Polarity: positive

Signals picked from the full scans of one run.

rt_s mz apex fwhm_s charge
1289 235.180 3.1e5 18 1
1295 467.159 1.1e5 5 -
1295 378.039 4.3e4 31 -
1299 348.166 1.3e5 10 -
1305 469.353 4.6e4 30 -
1313 266.232 5.8e4 389 -
1320 235.180 3.1e5 23 1
1329 468.207 4.0e4 9 -
1342 235.180 3.1e5 18 -
1356 235.180 3.2e5 15 1
1356 380.032 1.4e5 340 -
1362 496.131 4.4e5 9 1
1362 496.116 5.7e4 9 -
1362 378.039 4.5e4 83 -
1364 469.120 8.9e4 7 1
1364 496.125 5.9e4 9 -
1376 914.370 9.6e4 12 1
1378 323.123 4.2e5 12 1
1378 306.097 3.8e5 12 1
1378 628.213 2.0e5 12 1
1378 323.121 9.2e4 13 1
1378 306.094 8.2e4 12 -
1378 611.186 7.7e4 10 1
1378 323.117 6.3e4 12 1
1378 306.091 5.6e4 12 -
1386 494.116 5.7e4 10 -
1397 531.169 1.6e5 7 1
1399 772.265 2.2e5 10 1
1399 772.250 4.3e4 8 -
1399 772.227 4.1e4 6 -
1400 531.152 5.0e4 8 -
1405 353.134 1.1e5 10 1
1405 336.107 8.5e4 10 -
1407 391.044 4.3e4 9 -
1409 379.038 6.9e4 175 -
1409 526.142 4.2e4 7 -
1419 501.160 6.3e4 8 -
1419 742.254 5.2e4 11 -
1419 475.181 5.0e4 9 -
1423 236.184 7.2e4 135 -
